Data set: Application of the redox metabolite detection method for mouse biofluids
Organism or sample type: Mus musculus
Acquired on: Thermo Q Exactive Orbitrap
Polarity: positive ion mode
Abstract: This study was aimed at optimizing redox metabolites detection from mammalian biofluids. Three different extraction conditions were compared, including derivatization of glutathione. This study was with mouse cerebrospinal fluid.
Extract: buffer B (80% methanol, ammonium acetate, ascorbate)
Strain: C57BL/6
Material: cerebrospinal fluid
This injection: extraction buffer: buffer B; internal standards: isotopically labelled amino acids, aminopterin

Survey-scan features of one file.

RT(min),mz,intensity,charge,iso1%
0.19,160.133,3.5e4,-,-
0.19,312.227,3.2e4,-,-
0.19,332.005,2.9e4,-,-
0.19,400.253,2.7e4,-,-
0.19,139.018,2.7e4,-,-
0.19,136.076,2.6e4,-,-
0.19,710.627,2.4e4,-,-
0.22,369.351,2.8e4,-,-
0.22,251.046,2.7e4,-,-
0.27,150.103,2.7e4,-,-
0.29,122.071,3.3e4,-,-
0.29,574.494,3.0e4,-,-
0.29,236.113,2.9e4,-,-
0.29,122.060,2.7e4,-,-
0.29,123.080,2.4e4,-,-
0.32,291.253,2.9e4,-,-
0.32,110.071,2.4e4,-,-
0.34,75.103,6.5e4,-,-
0.34,241.154,2.5e4,-,-
0.37,193.122,3.2e4,-,-
0.37,853.800,3.0e4,-,-
0.37,220.177,2.9e4,-,-
0.37,180.159,2.9e4,-,-
0.37,483.408,2.3e4,-,-
0.39,177.055,3.1e4,-,-
0.42,685.201,2.5e4,-,-
0.44,91.054,2.8e4,-,-
0.47,654.565,4.3e4,-,-
0.47,421.321,2.7e4,-,-
0.47,738.659,2.6e4,-,-
0.47,432.237,2.2e4,-,-
0.52,139.075,2.7e4,-,-
0.52,251.046,2.7e4,-,-
0.57,143.107,3.5e4,-,-
0.57,142.086,2.6e4,-,-
0.59,275.258,3.0e4,-,-
0.59,411.179,2.9e4,-,-
0.59,389.397,2.8e4,-,-
0.59,378.260,2.7e4,-,-
0.59,168.123,2.7e4,-,-
0.59,306.300,2.6e4,-,-
0.59,163.098,2.4e4,-,-
0.62,160.181,3.6e4,-,-
0.62,157.122,2.5e4,-,-
0.62,629.553,2.5e4,-,-
0.62,203.143,2.3e4,-,-
0.64,139.018,3.0e4,-,-
0.67,125.096,3.9e4,-,-
0.67,612.180,3.8e4,-,-
0.67,934.873,3.2e4,-,-
0.67,138.091,3.1e4,-,-
0.67,118.068,2.8e4,-,-
0.67,872.767,2.7e4,-,-
0.67,168.946,2.6e4,-,-
0.67,197.153,2.4e4,-,-
0.69,238.099,2.8e4,-,-
0.69,125.082,2.8e4,-,-
0.69,150.128,2.5e4,-,-
0.72,588.446,4.3e4,-,-
0.72,180.159,3.2e4,-,-
0.72,517.388,3.0e4,-,-
0.72,362.210,2.7e4,-,-
0.72,158.190,2.5e4,-,-
0.74,266.914,3.1e4,-,-
0.74,126.055,2.9e4,-,-
0.74,417.376,2.7e4,-,-
0.74,167.986,2.5e4,-,-
0.74,410.186,2.5e4,-,-
0.77,616.477,3.7e4,-,-
0.77,797.739,3.4e4,-,-
0.77,866.812,2.8e4,-,-
0.79,489.359,4.5e4,-,-
0.79,358.979,3.8e4,-,-
0.79,74.103,3.5e4,-,-
0.79,279.180,3.2e4,-,-
0.79,165.113,3.2e4,-,-
0.79,111.117,3.2e4,-,-
0.79,337.143,3.1e4,-,-
0.79,177.113,2.9e4,-,-
0.79,79.021,2.9e4,-,-
0.79,160.120,2.3e4,-,-
0.82,444.404,5.0e4,-,-
0.82,466.409,3.4e4,-,-
0.82,417.039,3.3e4,-,-
0.82,229.086,3.0e4,-,-
0.82,183.101,3.0e4,-,-
0.82,118.086,2.9e4,-,-
0.82,207.124,2.5e4,-,-
0.82,713.646,2.3e4,-,-
0.82,131.107,2.3e4,-,-
0.82,141.066,2.2e4,-,-
0.82,163.098,2.2e4,-,-
0.84,186.185,3.9e4,-,-
0.84,189.148,2.3e4,-,-
0.90,174.992,3.7e4,-,-
0.92,183.017,2.7e4,-,-
0.92,217.107,2.7e4,-,-
0.92,170.093,2.3e4,-,-
0.95,404.236,2.1e4,-,-
0.97,251.046,2.9e4,-,-
0.97,332.005,1.9e4,-,-
1.00,225.196,2.4e4,-,-
1.00,239.128,2.1e4,-,-
1.02,226.097,3.1e4,-,-
1.02,346.310,3.0e4,-,-
1.02,360.310,2.0e4,-,-
1.05,713.646,2.6e4,-,-
1.05,319.284,2.5e4,-,-
1.07,168.138,3.0e4,-,-
1.07,144.065,2.9e4,-,-
1.07,126.066,2.7e4,-,-
1.07,143.081,2.5e4,-,-
1.07,126.128,2.4e4,-,-
1.10,665.465,4.0e4,-,-
1.10,685.615,3.9e4,-,-
1.10,135.080,3.9e4,-,-
1.10,284.206,3.8e4,-,-
1.10,811.755,3.6e4,-,-
1.10,121.040,3.4e4,-,-
1.10,473.343,3.2e4,-,-
1.10,188.129,2.9e4,-,-
1.10,369.351,2.9e4,-,-
1.10,131.085,2.8e4,-,-
1.10,235.180,2.8e4,-,-
1.10,113.071,2.7e4,-,-
1.10,278.247,2.4e4,-,-
1.10,284.294,2.3e4,-,-
1.10,340.267,2.3e4,-,-
1.12,839.785,2.5e4,-,-
1.12,139.086,2.5e4,-,-
1.12,934.873,2.3e4,-,-
1.12,198.112,2.0e4,-,-
1.15,629.553,3.3e4,-,-
1.15,306.300,3.0e4,-,-
1.15,710.627,2.4e4,-,-
1.17,169.122,4.0e4,-,-
1.17,172.097,2.7e4,-,-
1.20,122.060,3.1e4,-,-
1.20,136.076,2.5e4,-,-
1.20,169.086,2.0e4,-,-
1.22,308.279,3.7e4,-,-
1.22,736.541,3.0e4,-,-
1.22,240.142,3.0e4,-,-
1.22,91.054,2.7e4,-,-
1.22,193.122,2.5e4,-,-
1.22,152.082,2.4e4,-,-
1.22,126.091,2.3e4,-,-
1.22,540.446,2.1e4,-,-
1.25,337.143,3.3e4,-,-
1.25,220.182,3.2e4,-,-
1.25,127.112,2.6e4,-,-
1.27,153.127,3.9e4,-,-
1.27,835.755,2.7e4,-,-
1.27,521.439,2.7e4,-,-
1.27,319.284,2.6e4,-,-
1.27,127.075,2.5e4,-,-
1.27,212.164,2.5e4,-,-
1.27,146.154,2.3e4,-,-
1.27,274.910,2.3e4,-,-
1.27,195.138,2.1e4,-,-
1.30,168.946,3.1e4,-,-
1.30,236.113,2.9e4,-,-
1.30,142.086,2.2e4,-,-
1.32,926.813,3.2e4,-,-
1.32,180.159,2.9e4,-,-
1.32,472.363,2.5e4,-,-
1.32,417.238,2.2e4,-,-
1.32,713.646,2.2e4,-,-
1.32,448.350,2.1e4,-,-
1.35,144.175,4.7e4,-,-
1.35,244.932,4.1e4,-,-
1.35,866.811,2.8e4,-,-
1.35,118.086,2.5e4,-,-
1.35,280.162,2.3e4,-,-
1.35,445.333,2.2e4,-,-
1.35,279.180,2.1e4,-,-
1.35,189.148,2.1e4,-,-
1.35,200.201,2.1e4,-,-
1.37,158.190,2.7e4,-,-
1.40,612.181,2.9e4,-,-
1.42,782.720,3.6e4,-,-
1.42,193.159,2.3e4,-,-
1.45,138.091,2.6e4,-,-
1.45,166.134,2.4e4,-,-
1.47,197.153,2.5e4,-,-
1.47,138.066,2.1e4,-,-
1.47,139.075,2.0e4,-,-
1.50,225.196,2.8e4,-,-
1.50,118.068,2.7e4,-,-
1.50,139.087,2.4e4,-,-
1.50,137.082,2.2e4,-,-
1.50,252.159,2.2e4,-,-
1.52,139.018,3.9e4,-,-
1.52,191.128,2.8e4,-,-
1.52,128.082,2.8e4,-,-
1.52,160.120,2.7e4,-,-
1.52,337.143,2.7e4,-,-
1.52,183.017,2.4e4,-,-
1.52,527.434,2.3e4,-,-
1.52,305.171,2.2e4,-,-
1.52,304.205,2.2e4,-,-
1.55,234.917,4.5e4,-,-
1.55,863.786,3.8e4,-,-
1.55,164.067,3.6e4,-,-
1.55,126.055,3.3e4,-,-
1.55,238.099,2.3e4,-,-
1.57,158.986,2.5e4,-,-
1.60,806.721,3.8e4,-,-
1.60,140.082,2.7e4,-,-
1.60,314.146,2.1e4,-,-
1.62,220.177,3.1e4,-,-
1.62,198.112,2.3e4,-,-
1.62,127.075,2.1e4,-,-
1.65,358.979,4.1e4,-,-
1.65,682.596,3.7e4,-,-
1.65,738.659,3.0e4,-,-
1.65,172.141,2.8e4,-,-
1.65,417.376,2.7e4,-,-
1.65,278.247,2.6e4,-,-
1.65,411.178,2.3e4,-,-
1.67,621.438,3.7e4,-,-
1.67,839.785,3.4e4,-,-
1.67,444.404,3.1e4,-,-
1.67,317.149,3.1e4,-,-
1.67,118.123,2.7e4,-,-
1.67,626.534,2.5e4,-,-
1.67,346.310,2.5e4,-,-
1.67,461.272,2.4e4,-,-
1.67,128.143,2.1e4,-,-
1.67,167.081,1.9e4,-,-
1.70,168.123,3.0e4,-,-
1.70,866.811,2.9e4,-,-
1.70,332.999,2.9e4,-,-
1.70,220.182,2.4e4,-,-
1.70,181.122,2.2e4,-,-
1.72,74.100,3.5e4,-,-
1.72,934.872,2.9e4,-,-
1.75,890.813,3.6e4,-,-
1.75,157.122,2.9e4,-,-
1.75,131.107,2.3e4,-,-
1.78,154.097,2.3e4,-,-
1.80,776.229,6.3e4,1,55
1.80,702.211,5.6e4,1,64
1.80,752.513,4.2e4,-,-
1.80,333.299,3.9e4,-,-
1.80,404.235,2.8e4,-,-
1.80,158.190,2.2e4,-,-
1.83,554.175,5.1e4,-,-
1.85,223.063,5.9e4,-,-
1.85,445.119,3.4e4,-,-
1.85,391.072,3.3e4,-,-
1.85,463.130,2.7e4,-,-
1.85,332.999,2.6e4,-,-
1.88,297.082,4.9e4,-,-
1.90,685.202,6.8e4,-,-
1.90,496.420,3.1e4,-,-
1.90,682.595,2.8e4,-,-
1.90,710.628,2.5e4,-,-
1.90,138.102,2.3e4,-,-
1.93,907.847,4.2e4,-,-
1.93,337.296,3.6e4,-,-
1.93,389.111,3.3e4,-,-
1.93,280.104,3.2e4,-,-
1.93,122.060,2.4e4,-,-
1.93,600.467,2.4e4,-,-
1.95,758.220,6.2e4,1,71
1.95,505.410,5.5e4,-,-
1.95,686.200,5.0e4,-,-
1.95,243.122,4.3e4,-,-
1.95,193.122,3.1e4,-,-
1.95,118.086,2.8e4,-,-
1.95,835.756,2.7e4,-,-
1.95,539.163,2.3e4,-,-
1.98,449.176,7.1e4,-,-
1.98,216.979,3.1e4,-,-
1.98,853.800,3.0e4,-,-
2.00,249.206,6.1e4,-,-
2.00,260.149,3.8e4,-,-
2.00,872.768,2.5e4,-,-
2.03,376.087,5.3e4,-,-
2.03,328.211,5.0e4,-,-
2.03,288.180,4.3e4,-,-
2.03,654.565,3.4e4,-,-
2.03,926.812,2.7e4,-,-
2.05,348.201,5.7e4,-,-
2.05,320.170,5.4e4,-,-
2.05,239.127,5.3e4,-,-
2.05,270.242,5.1e4,-,-
2.05,372.237,5.0e4,-,-
2.05,159.157,4.8e4,-,-
2.05,356.243,4.5e4,-,-
2.05,393.114,4.4e4,-,-
2.05,330.227,4.3e4,-,-
2.05,832.238,3.3e4,-,-
2.05,177.055,3.2e4,-,-
2.05,334.337,3.2e4,-,-
2.05,73.076,3.1e4,-,-
2.05,235.154,3.1e4,-,-
2.08,358.258,4.3e4,-,-
2.08,267.158,4.3e4,-,-
2.08,280.175,4.2e4,-,-
2.08,354.123,3.9e4,-,-
2.08,253.179,3.7e4,-,-
2.08,293.174,3.6e4,-,-
2.10,221.065,5.9e4,-,-
2.10,173.153,4.4e4,-,-
2.10,193.159,4.2e4,-,-
2.10,314.196,3.3e4,-,-
2.10,229.235,3.2e4,-,-
2.13,239.066,7.9e4,-,-
2.13,310.112,7.1e4,-,-
2.13,309.227,6.2e4,-,-
2.13,211.169,5.4e4,-,-
2.13,123.080,4.8e4,-,-
2.13,107.070,4.7e4,-,-
2.13,613.350,4.2e4,-,-
2.13,169.086,4.1e4,-,-
2.13,306.300,3.9e4,-,-
2.13,225.196,3.8e4,-,-
2.13,251.046,3.0e4,-,-
2.13,125.096,2.9e4,-,-
2.13,430.279,2.7e4,-,-
2.15,338.144,7.2e4,-,-
2.15,346.222,5.4e4,-,-
2.15,163.031,5.2e4,-,-
2.15,197.055,4.7e4,-,-
2.15,115.075,4.3e4,-,-
2.15,318.191,4.2e4,-,-
2.15,116.062,3.8e4,-,-
2.15,370.431,3.6e4,-,-
2.15,374.253,3.4e4,-,-
2.15,111.055,3.4e4,-,-
2.15,811.755,3.2e4,-,-
2.15,242.284,2.9e4,-,-
2.18,166.042,6.9e4,-,-
2.18,241.093,6.9e4,-,-
2.18,324.164,6.5e4,-,-
2.18,564.358,5.9e4,-,-
2.18,211.133,5.9e4,-,-
2.18,115.054,5.5e4,-,-
2.18,426.160,5.4e4,-,-
2.18,362.107,4.9e4,-,-
2.18,152.026,4.8e4,-,-
2.18,169.122,4.2e4,-,-
2.18,240.194,3.4e4,-,-
2.18,189.046,3.4e4,-,-
2.18,165.091,3.3e4,-,-
2.18,197.154,3.3e4,-,-
2.18,449.293,3.2e4,-,-
2.20,128.034,7.9e4,-,-
2.20,213.075,7.8e4,-,-
2.20,272.076,5.4e4,-,-
2.20,296.133,4.9e4,-,-
2.20,135.080,3.8e4,-,-
2.20,358.201,3.6e4,-,-
2.20,290.087,3.1e4,-,-
2.23,238.118,7.3e4,-,-
2.23,308.097,6.1e4,-,-
2.23,216.195,5.3e4,-,-
2.23,268.066,5.0e4,-,-
2.23,280.139,3.8e4,-,-
2.23,193.122,3.5e4,-,-
2.25,190.071,7.9e4,-,-
2.25,176.055,7.3e4,-,-
2.25,324.128,4.8e4,-,-
2.25,343.295,4.4e4,-,-
2.25,254.065,4.1e4,-,-
2.25,289.273,3.7e4,-,-
2.25,109.101,3.0e4,-,-
2.25,444.308,3.0e4,-,-
2.28,309.099,8.0e4,-,-
2.28,331.065,7.8e4,-,-
2.28,308.170,7.2e4,-,-
2.28,294.154,6.3e4,-,-
2.28,306.118,5.4e4,-,-
2.28,382.170,5.3e4,-,-
2.28,614.482,5.3e4,-,-
2.28,556.441,5.0e4,-,-
2.28,422.164,4.8e4,-,-
2.28,291.252,4.2e4,-,-
2.28,489.359,3.2e4,-,-
2.30,313.055,4.7e4,-,-
2.30,907.847,3.1e4,-,-
2.33,273.060,4.6e4,-,-
2.33,132.102,3.0e4,-,-
2.35,206.073,7.8e4,-,-
2.35,262.091,6.4e4,-,-
2.35,327.200,6.4e4,-,-
2.35,197.092,5.6e4,-,-
2.35,170.045,5.6e4,-,-
2.35,169.097,4.5e4,-,-
2.35,280.175,3.7e4,-,-
2.35,167.081,3.0e4,-,-
2.35,354.123,2.7e4,-,-
2.38,263.123,7.5e4,-,-
2.38,251.084,7.0e4,-,-
2.38,220.108,6.3e4,-,-
2.38,158.045,5.0e4,-,-
2.40,309.165,7.8e4,-,-
2.40,338.144,6.8e4,-,-
